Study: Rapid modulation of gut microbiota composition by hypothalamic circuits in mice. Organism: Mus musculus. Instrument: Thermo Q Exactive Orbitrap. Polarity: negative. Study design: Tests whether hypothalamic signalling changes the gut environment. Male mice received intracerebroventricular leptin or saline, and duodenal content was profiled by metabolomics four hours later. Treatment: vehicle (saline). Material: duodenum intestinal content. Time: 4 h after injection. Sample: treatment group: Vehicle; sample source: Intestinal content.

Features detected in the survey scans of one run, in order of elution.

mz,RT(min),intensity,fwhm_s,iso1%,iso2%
780.3764,15.03,3.3e4,26,-,-
216.9098,15.08,9.0e5,13,-,-
98.9568,15.08,5.4e5,13,-,-
174.9383,15.08,5.1e5,10,-,-
90.9814,15.08,3.9e5,19,-,-
164.9485,15.08,3.8e5,26,-,-
377.9936,15.08,2.9e5,13,-,-
293.0180,15.08,2.6e5,13,-,-
237.8882,15.08,1.8e5,10,23,-
336.8588,15.08,1.1e5,13,-,-
124.9852,15.08,9.6e4,26,-,-
229.9374,15.08,8.7e4,61,-,-
232.8835,15.08,7.3e4,13,-,-
467.3018,15.08,4.1e4,67,-,-
187.9425,15.14,1.5e5,32,-,-
292.1664,15.14,1.2e5,13,-,-
182.9976,15.14,1.1e5,32,-,-
399.9756,15.14,9.1e4,19,-,-
191.0206,15.14,8.0e4,64,-,-
192.9485,15.14,4.7e4,16,-,-
180.9223,15.14,3.5e4,19,-,-
151.0412,15.14,2.9e4,26,-,-
235.9264,15.19,1.8e5,19,-,-
257.8192,15.19,8.6e4,10,-,-
255.8221,15.19,7.8e4,10,-,-
186.9301,15.19,7.6e4,26,-,-
249.9423,15.19,5.8e4,35,-,-
153.0317,15.19,4.9e4,70,-,-
129.0320,15.19,3.8e4,45,-,-
181.9385,15.24,2.8e5,26,-,-
286.1881,15.24,2.3e5,16,-,-
175.0257,15.24,2.2e5,58,-,-
248.9218,15.24,2.2e5,38,-,-
136.8643,15.24,1.7e5,83,-,-
154.9198,15.24,8.0e4,48,-,-
164.9580,15.24,5.7e4,51,-,-
161.0502,15.24,4.1e4,26,-,-
157.0127,15.30,9.7e4,19,-,-
254.9170,15.30,3.2e4,26,-,-
183.0559,15.30,2.8e4,77,-,-
75.0090,15.35,6.7e5,170,-,-
66.0097,15.35,1.2e5,102,-,-
118.0240,15.35,6.7e4,125,-,-
84.0096,15.35,5.4e4,70,-,-
221.9033,15.35,4.7e4,26,-,-
181.0377,15.35,4.5e4,74,-,-
173.0828,15.35,3.1e4,32,-,-
148.0449,15.40,2.8e5,48,-,-
178.0730,15.40,4.3e4,61,-,-
183.0052,15.40,3.5e4,22,-,-
68.9958,15.46,4.4e5,80,-,-
134.0009,15.46,5.0e4,61,-,-
156.0676,15.46,4.0e4,35,-,-
666.1627,15.46,3.7e4,61,-,-
121.0056,15.46,2.7e4,45,-,-
257.0784,15.46,2.4e4,22,-,-
258.1819,15.51,4.3e5,16,16,-
91.0284,15.51,3.4e5,19,-,-
102.9577,15.51,1.2e5,54,-,-
118.9053,15.51,5.8e4,67,-,-
315.2037,15.56,1.6e5,13,-,-
157.0128,15.56,1.6e5,42,-,-
242.0522,15.56,1.0e5,38,-,-
359.2300,15.56,1.0e5,29,-,-
354.1783,15.56,9.2e4,10,-,-
130.9848,15.56,6.3e4,45,-,-
451.2698,15.56,3.7e4,29,-,-
62.9853,15.61,4.1e4,61,-,-
132.9556,15.61,3.4e4,19,-,-
127.9405,15.61,3.2e4,45,-,-
229.0044,15.67,1.1e5,106,-,-
90.9899,15.67,8.6e4,74,-,-
269.0875,15.67,3.3e4,26,-,-
189.8588,15.72,9.5e5,51,-,-
102.0205,15.72,1.7e5,13,-,-
185.8665,15.72,1.6e5,22,-,-
159.8797,15.72,1.5e5,32,-,-
216.8774,15.72,1.2e5,51,-,-
158.8477,15.72,1.1e5,48,-,-
161.8769,15.72,9.8e4,29,-,-
199.0199,15.72,7.7e4,26,-,-
215.0333,15.72,7.3e4,38,-,-
172.8687,15.72,6.7e4,22,-,-
98.0256,15.72,6.6e4,86,-,-
131.0474,15.72,5.7e4,67,-,-
192.0675,15.72,5.2e4,138,-,-
120.0397,15.72,3.9e4,32,-,-
203.0056,15.72,3.2e4,19,-,-
236.9538,15.72,2.6e4,38,-,-
158.9796,15.78,6.4e5,45,16,15
132.8691,15.78,5.0e5,83,-,-
226.9665,15.78,1.0e5,38,-,-
248.9604,15.78,6.4e4,48,-,-
200.0936,15.78,5.7e4,74,-,-
197.8905,15.78,5.6e4,26,-,-
166.8342,15.78,5.4e4,42,-,-
381.1894,15.78,5.3e4,13,-,-
146.9245,15.78,4.7e4,93,-,-
141.8691,15.78,4.4e4,32,-,-
126.8822,15.78,3.8e4,22,-,-
326.9034,15.78,3.7e4,35,-,-
151.0412,15.78,3.5e4,29,-,-
192.9596,15.78,2.9e4,19,-,-
243.9564,15.78,2.9e4,16,-,-
214.8805,15.83,3.4e5,51,-,-
253.1307,15.83,3.3e5,16,-,-
119.9482,15.83,2.1e5,45,-,-
157.9773,15.83,1.3e5,58,-,-
180.9007,15.83,7.2e4,51,-,-
240.9108,15.83,5.7e4,51,-,-
88.0045,15.83,5.3e4,26,-,-
194.9248,15.83,4.3e4,22,-,-
304.2360,15.83,4.3e4,26,-,-
241.8991,15.83,4.3e4,45,-,-
148.9507,15.83,4.1e4,29,-,-
211.9141,15.83,3.9e4,38,-,-
170.9453,15.83,3.3e4,38,-,-
160.0414,15.83,3.1e4,29,-,-
73.9707,15.83,3.0e4,19,-,-
191.0203,15.83,2.9e4,38,-,-
143.8661,15.83,2.8e4,26,-,-
345.2145,15.88,1.6e5,16,-,-
191.8560,15.88,1.5e5,48,-,-
174.0028,15.88,1.3e5,45,-,-
184.9936,15.88,9.0e4,237,-,-
107.9951,15.88,7.2e4,302,-,-
188.8622,15.88,4.3e4,26,-,-
116.9085,15.88,4.2e4,74,-,-
129.9769,15.94,3.8e5,54,-,-
180.9740,15.94,1.4e5,58,-,-
175.9696,15.94,8.1e4,35,-,-
127.0050,15.94,4.2e4,90,-,-
257.8192,15.94,4.1e4,19,-,-
173.0575,15.94,3.9e4,32,-,-
91.0277,15.99,4.1e5,26,-,-
258.1819,15.99,3.5e5,13,-,-
235.9538,15.99,2.5e5,42,-,-
197.0230,15.99,1.6e5,74,-,-
121.9453,15.99,9.6e4,38,-,-
207.9190,15.99,7.2e4,45,-,-
170.8719,15.99,7.1e4,26,-,-
82.9466,15.99,5.4e4,48,-,-
236.0052,15.99,4.9e4,16,-,-
157.0377,15.99,3.9e4,154,-,-
210.9321,15.99,3.8e4,38,-,-
126.9062,15.99,3.1e4,26,-,-
168.0677,15.99,2.8e4,38,-,-
327.0949,15.99,2.5e4,26,-,-
84.9437,16.04,5.8e4,209,-,-
87.0094,16.10,6.7e5,257,-,-
257.0714,16.10,1.1e5,13,-,-
91.9905,16.10,5.5e4,29,-,-
169.0630,16.10,3.1e4,16,-,-
226.0698,16.15,5.7e5,16,-,-
318.1428,16.15,5.3e5,10,-,-
222.0500,16.15,4.1e5,19,9,-
331.1137,16.15,3.5e5,13,-,-
190.0396,16.15,2.2e5,16,-,-
155.0604,16.15,1.9e5,13,-,-
162.0712,16.15,1.6e5,16,-,-
212.0214,16.15,1.5e5,19,-,-
137.0368,16.15,1.0e5,22,-,-
274.0112,16.15,7.8e4,13,-,-
253.9869,16.15,7.8e4,19,-,-
162.0778,16.15,6.1e4,22,-,-
294.9901,16.15,5.1e4,13,-,-
227.0666,16.15,5.0e4,22,-,-
268.0421,16.15,4.5e4,16,-,-
68.9958,16.20,4.0e5,22,-,-
91.0280,16.20,4.0e5,19,-,-
239.0400,16.20,3.9e5,19,-,-
88.9886,16.20,5.0e4,26,-,-
221.0319,16.20,3.7e4,35,-,-
138.0321,16.20,3.5e4,35,-,-
231.0611,16.26,1.4e5,19,-,-
248.0509,16.26,1.2e5,16,-,-
290.0369,16.26,8.5e4,19,-,-
271.2277,16.26,3.1e4,22,-,-
235.9539,16.36,3.7e5,13,-,-
119.9482,16.36,1.9e5,16,-,-
182.9821,16.36,1.3e5,81,-,-
137.0467,16.36,3.5e4,35,-,-
467.3015,16.36,3.3e4,22,-,-
251.1150,16.42,4.6e4,16,-,-
241.0920,16.47,5.1e5,19,-,-
209.0816,16.47,1.9e5,16,-,-
345.2146,16.47,9.5e4,22,-,-
258.0818,16.47,9.0e4,19,-,-
383.1928,16.47,7.8e4,13,-,-
309.0797,16.47,7.6e4,22,-,-
255.0094,16.47,5.8e4,16,-,-
136.0528,16.47,4.6e4,109,-,-
183.1135,16.52,6.1e5,13,-,-
131.0838,16.52,5.4e5,13,-,-
393.2215,16.52,4.1e5,13,-,-
347.2162,16.52,2.6e5,13,-,-
236.1003,16.52,2.4e5,19,-,-
533.1045,16.52,1.8e5,16,-,-
174.1027,16.52,1.5e5,13,-,-
142.9829,16.52,7.0e4,55,-,-
319.0350,16.52,6.8e4,13,-,-
211.0786,16.52,5.8e4,16,-,-
139.0049,16.52,5.8e4,254,-,-
84.0097,16.52,5.1e4,74,-,-
196.0550,16.52,4.5e4,16,-,-
182.9975,16.58,1.3e5,157,-,-
117.0571,16.58,8.3e4,22,-,-
168.0788,16.63,1.1e5,16,-,-
162.9835,16.63,6.6e4,495,-,-
299.0978,16.63,5.0e4,93,-,-
194.0829,16.63,4.3e4,35,-,-
73.9707,16.63,3.4e4,22,-,-
174.0418,16.63,3.1e4,42,-,-
130.0885,16.68,8.0e5,13,-,-
209.0672,16.68,5.0e5,42,-,-
148.0450,16.68,4.9e5,32,-,-
68.9958,16.68,4.1e5,23,-,-
224.0781,16.68,3.3e5,39,-,-
239.0775,16.68,2.8e5,45,-,-
104.0363,16.68,2.7e5,45,-,-
255.1098,16.68,2.4e5,16,-,-
88.0412,16.68,1.7e5,16,-,-
123.0627,16.68,1.6e5,35,-,-
244.1667,16.68,1.6e5,16,-,-
114.0573,16.68,1.2e5,19,-,-
242.0521,16.68,1.1e5,42,-,-
154.0587,16.68,8.6e4,19,-,-
272.1726,16.68,7.9e4,19,-,-
74.0249,16.68,7.5e4,42,-,-
254.0154,16.68,6.8e4,35,-,-
325.2387,16.68,6.5e4,19,-,-
281.2483,16.68,5.8e4,29,-,-
159.0674,16.68,5.7e4,141,-,-
129.0318,16.68,5.3e4,35,-,-
200.0938,16.68,3.5e4,52,-,-
173.0946,16.68,3.3e4,22,-,-
189.8589,16.74,6.2e5,13,-,-
164.8371,16.74,3.7e5,13,-,-
214.8805,16.74,2.9e5,16,-,-
224.0416,16.74,2.1e5,142,-,-
267.0719,16.74,1.8e5,19,-,-
197.0230,16.74,1.3e5,19,-,-
258.9157,16.74,8.1e4,16,-,-
136.0357,16.74,3.8e4,61,-,-
135.0520,16.74,3.8e4,23,-,-
153.0316,16.74,3.7e4,26,-,-
129.9375,16.74,3.5e4,13,-,-
326.9029,16.74,3.1e4,19,-,-
91.0275,16.79,4.7e5,19,-,-
225.0999,16.79,4.2e5,13,-,-
208.0832,16.79,1.9e5,42,-,-
401.2913,16.79,1.4e5,23,24,-
288.0948,16.79,1.3e5,13,-,-
315.2040,16.79,7.3e4,29,-,-
164.9486,16.79,6.2e4,29,-,-
178.0730,16.79,5.5e4,45,-,-
166.0448,16.79,5.1e4,26,-,-
98.0256,16.79,5.1e4,45,-,-
245.0546,16.79,4.8e4,58,-,-
299.2592,16.79,4.4e4,45,-,-
271.2276,16.79,3.6e4,35,-,-
415.2697,16.79,3.1e4,26,-,-
159.9663,16.79,2.9e4,35,-,-
131.0474,16.79,2.7e4,29,-,-
90.9807,16.85,4.0e5,29,-,-
185.0132,16.85,1.1e5,29,-,-
568.3105,16.85,7.5e4,13,-,-
237.9505,16.85,5.4e4,106,-,-
130.0634,16.85,5.3e4,48,-,-
161.0502,16.85,4.5e4,29,-,-
191.0205,16.85,3.5e4,52,-,-
226.9970,16.85,2.4e4,35,-,-
235.9539,16.90,6.0e5,48,-,-
213.0862,16.90,1.0e5,13,-,-
192.0344,16.90,9.3e4,52,-,-
210.9322,16.90,8.4e4,26,-,-
180.0675,16.90,5.8e4,52,-,-
135.0464,16.90,5.7e4,23,-,-
281.0731,16.90,5.0e4,13,-,-
300.9008,16.90,4.9e4,13,-,-
114.0208,16.90,4.9e4,87,-,-
304.2360,16.90,4.4e4,48,-,-
172.0988,16.90,2.8e4,52,-,-
145.0994,16.95,4.3e5,16,-,-
273.0200,16.95,3.8e5,16,-,-
91.0267,16.95,2.7e5,16,-,-
208.9351,16.95,2.0e5,55,-,-
172.9587,16.95,1.5e5,61,-,-
291.0283,16.95,1.2e5,13,-,-
229.0053,16.95,1.0e5,68,-,-
251.0774,16.95,6.6e4,16,-,-
99.0095,16.95,6.1e4,116,-,-
313.9309,16.95,5.9e4,39,-,-
286.9116,16.95,5.2e4,26,-,-
310.9317,16.95,4.0e4,180,-,-
453.3039,16.95,3.3e4,55,-,-
229.0056,17.01,9.3e4,103,-,-
262.9895,17.01,6.0e4,61,-,-
164.9581,17.01,5.7e4,110,-,-
191.0571,17.01,3.6e4,29,-,-
156.0676,17.01,3.3e4,32,-,-
90.9810,17.06,4.2e5,39,-,-
232.9319,17.06,8.8e4,58,-,-
137.0255,17.11,9.1e4,48,-,-
127.9406,17.11,4.3e4,45,-,-
165.0567,17.11,3.7e4,39,-,-
188.9338,17.11,3.4e4,68,-,-
172.0625,17.11,3.3e4,26,-,-
181.9386,17.17,1.1e5,110,-,-
175.0258,17.17,1.1e5,106,-,-
467.3013,17.17,4.2e4,58,-,-
185.0575,17.17,3.4e4,23,-,-
255.1099,17.22,3.1e5,13,-,-
158.9796,17.22,1.5e5,97,-,-
236.9536,17.22,5.7e4,77,-,-
265.9505,17.22,4.5e4,32,-,-
98.0256,17.22,4.3e4,35,-,-
182.9229,17.22,3.0e4,154,-,-
68.9958,17.27,4.2e5,68,-,-
83.0256,17.27,1.9e5,588,-,-
277.0121,17.27,5.2e4,29,-,-
217.9923,17.27,5.0e4,84,-,-
221.0671,17.27,2.8e4,26,-,-
316.9479,17.33,3.5e4,39,-,-
154.9199,17.33,3.3e4,65,-,-
186.0779,17.38,3.9e4,42,-,-
199.0199,17.49,4.3e4,84,-,-
141.0318,17.49,3.9e4,42,-,-
235.9266,17.49,3.5e4,26,-,-
158.0833,17.54,1.1e5,45,-,-
227.1407,17.54,4.1e4,23,-,-
182.9979,17.60,1.3e5,77,-,-
72.9933,17.60,6.5e4,68,-,-
88.0046,17.60,4.1e4,19,-,-
260.9157,17.60,3.9e4,23,-,-
138.8613,17.60,3.7e4,48,-,-
148.0449,17.65,1.4e5,19,-,-
91.9908,17.65,7.0e4,26,-,-
209.9198,17.65,2.7e4,23,-,-
211.0843,17.71,2.5e5,16,-,-
280.2362,17.71,6.6e4,32,-,-
281.2486,17.71,4.3e4,48,-,-
227.0668,17.71,4.0e4,23,-,-
159.0674,17.71,3.8e4,36,-,-
220.9626,17.71,3.6e4,58,-,-
221.9033,17.71,3.3e4,32,-,-
132.8691,17.76,5.0e5,84,-,-
241.0944,17.76,1.1e5,23,-,-
159.9730,17.76,9.6e4,151,-,-
115.0162,17.76,7.0e4,45,-,-
152.9971,17.76,5.1e4,61,-,-
173.0940,17.76,4.5e4,65,-,-
75.0090,17.81,5.5e5,87,-,-
248.9219,17.81,1.3e5,103,-,-
176.9178,17.81,1.3e5,13,-,-
137.0467,17.81,5.1e4,103,-,-
199.8875,17.81,3.8e4,19,-,-
343.8938,17.81,3.5e4,13,-,-
200.0936,17.81,3.5e4,26,-,-
143.0724,17.81,3.4e4,32,-,-
91.0279,17.87,4.4e5,16,-,-
181.0377,17.87,4.2e4,71,-,-
85.0299,17.87,3.9e4,32,-,-
244.1416,17.92,9.9e4,13,-,-
128.8793,17.92,4.0e4,32,-,-
130.0633,17.92,3.5e4,29,-,-
91.0281,17.97,4.3e5,19,-,-
182.9972,17.97,1.3e5,74,-,-
91.0218,17.97,6.2e4,29,-,-
144.0466,17.97,4.1e4,23,-,-
245.0544,17.97,3.2e4,13,-,-
160.8980,17.97,3.2e4,26,-,-
62.9854,17.97,3.0e4,93,-,-
88.0412,18.03,4.7e4,26,-,-
171.0073,18.03,4.1e4,39,-,-
135.9220,18.03,3.4e4,93,-,-
182.8975,18.03,3.2e4,48,-,-
182.9808,18.08,8.4e4,26,-,-
274.1518,18.14,1.8e5,13,-,-
236.0052,18.14,4.1e4,97,-,-
303.1668,18.19,7.3e4,19,-,-
132.9555,18.19,4.0e4,23,-,-
90.9811,18.24,4.4e5,58,-,-
160.0414,18.24,4.1e4,29,-,-
114.0209,18.24,3.5e4,32,-,-
126.9063,18.24,3.5e4,23,-,-
91.0292,18.30,2.4e5,19,-,-
216.1359,18.30,2.1e5,13,-,-
181.9481,18.30,5.3e4,55,-,-
68.9958,18.35,3.9e5,32,-,-
197.8087,18.35,1.6e5,13,-,-
199.8056,18.35,1.0e5,10,-,-
259.8156,18.35,6.0e4,13,-,-
146.9245,18.35,5.8e4,139,-,-
311.2227,18.35,4.5e4,171,-,-
153.0316,18.35,4.4e4,107,-,-
312.9288,18.35,2.7e4,19,-,-
229.0059,18.40,8.1e4,32,-,-
110.0261,18.40,3.8e4,26,-,-
246.1459,18.46,3.9e5,13,-,-
